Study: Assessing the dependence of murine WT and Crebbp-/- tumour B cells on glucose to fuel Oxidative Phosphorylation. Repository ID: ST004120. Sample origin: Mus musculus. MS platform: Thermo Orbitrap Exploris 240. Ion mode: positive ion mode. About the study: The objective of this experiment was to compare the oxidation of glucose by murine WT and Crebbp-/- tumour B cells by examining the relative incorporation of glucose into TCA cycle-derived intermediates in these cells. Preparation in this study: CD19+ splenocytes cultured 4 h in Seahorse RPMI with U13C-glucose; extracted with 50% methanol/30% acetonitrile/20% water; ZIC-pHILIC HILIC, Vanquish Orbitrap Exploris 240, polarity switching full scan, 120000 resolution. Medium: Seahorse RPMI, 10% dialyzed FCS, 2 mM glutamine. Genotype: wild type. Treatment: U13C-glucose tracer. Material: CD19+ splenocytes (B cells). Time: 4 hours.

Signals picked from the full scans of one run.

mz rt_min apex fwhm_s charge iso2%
162.076 8.41 2.1e5 7 - -
176.103 8.41 1.2e5 7 - -
207.059 8.41 8.0e4 10 - -
472.118 8.41 7.2e4 7 - -
193.983 8.41 6.6e4 14 - -
340.028 8.43 3.2e5 9 - -
252.049 8.43 8.3e4 26 - -
488.096 8.43 8.1e4 7 - -
383.204 8.43 6.1e4 39 - -
216.123 8.43 5.4e4 81 - -
271.227 8.43 4.9e4 35 - -
403.120 8.43 4.8e4 7 - -
206.117 8.43 4.4e4 10 - -
178.009 8.44 7.0e5 13 1 -
305.029 8.44 4.1e5 9 - -
212.023 8.44 1.5e5 7 - -
74.024 8.44 1.4e5 8 - -
137.055 8.44 1.3e5 7 - -
422.089 8.44 1.2e5 7 - -
401.195 8.44 5.7e4 5 - -
386.088 8.44 5.6e4 7 - -
87.055 8.44 4.5e4 43 - -
116.034 8.46 4.6e5 7 - -
438.067 8.46 2.4e5 7 - -
289.052 8.46 2.0e5 10 - -
156.027 8.46 1.6e5 6 - -
345.133 8.46 1.3e5 8 - -
460.049 8.46 8.1e4 6 - -
855.741 8.46 5.9e4 6 - -
76.076 8.46 5.7e4 43 - -
522.122 8.46 4.6e4 10 - -
390.100 8.46 4.6e4 8 - -
538.099 8.46 4.6e4 8 - -
516.117 8.47 1.4e5 10 - -
212.138 8.47 9.2e4 25 - -
289.064 8.47 7.9e4 6 - -
500.140 8.47 7.8e4 9 - -
297.588 8.47 7.6e4 13 - -
482.031 8.47 4.9e4 7 - -
212.090 8.49 4.8e5 8 - -
